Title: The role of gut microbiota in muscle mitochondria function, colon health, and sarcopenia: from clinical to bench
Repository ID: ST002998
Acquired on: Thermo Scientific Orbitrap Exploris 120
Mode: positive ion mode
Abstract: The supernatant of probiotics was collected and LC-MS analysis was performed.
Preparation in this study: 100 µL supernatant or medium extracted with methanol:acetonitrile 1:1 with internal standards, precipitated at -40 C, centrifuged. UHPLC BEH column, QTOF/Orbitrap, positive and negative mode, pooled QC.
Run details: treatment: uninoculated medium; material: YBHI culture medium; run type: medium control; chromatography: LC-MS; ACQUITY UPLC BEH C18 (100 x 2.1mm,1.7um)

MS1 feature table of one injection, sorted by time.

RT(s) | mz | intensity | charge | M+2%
166 | 333.2 | 1.3e6 | - | -
166 | 502.3 | 1.1e6 | - | -
166 | 514.3 | 1.0e6 | - | -
166 | 148.1 | 7.5e5 | - | -
166 | 555.3 | 7.3e5 | - | -
166 | 815.4 | 6.5e5 | - | -
166 | 606.3 | 5.0e5 | - | -
166 | 485.3 | 4.0e5 | - | -
166 | 363.2 | 3.3e5 | - | -
166 | 80.0 | 2.8e5 | - | -
167 | 419.2 | 2.8e6 | 1 | -
167 | 482.3 | 2.2e6 | 1 | -
167 | 751.5 | 1.8e6 | 1 | -
167 | 394.2 | 1.6e6 | - | -
167 | 499.3 | 1.4e6 | 1 | -
167 | 176.1 | 1.4e6 | - | -
167 | 669.4 | 1.1e6 | 1 | -
167 | 450.2 | 1.0e6 | - | -
167 | 173.1 | 9.1e5 | - | -
167 | 625.4 | 8.8e5 | - | -
167 | 494.3 | 5.9e5 | - | -
167 | 405.2 | 5.8e5 | - | -
167 | 758.4 | 5.4e5 | - | -
167 | 462.3 | 4.9e5 | - | -
167 | 180.1 | 4.9e5 | - | -
167 | 511.3 | 4.7e5 | - | -
168 | 568.3 | 2.7e6 | 1 | -
168 | 926.5 | 2.4e6 | 1 | -
168 | 326.2 | 1.8e6 | - | -
168 | 633.4 | 1.4e6 | - | -
168 | 273.1 | 1.0e6 | - | -
168 | 808.4 | 9.5e5 | - | -
168 | 575.3 | 8.4e5 | - | -
168 | 319.1 | 5.3e5 | - | -
168 | 316.2 | 4.5e5 | - | -
168 | 407.2 | 3.4e5 | - | -
168 | 234.1 | 2.6e5 | - | -
168 | 589.3 | 2.5e6 | 1 | -
168 | 1059.6 | 2.4e6 | 1 | -
168 | 177.1 | 1.1e6 | - | -
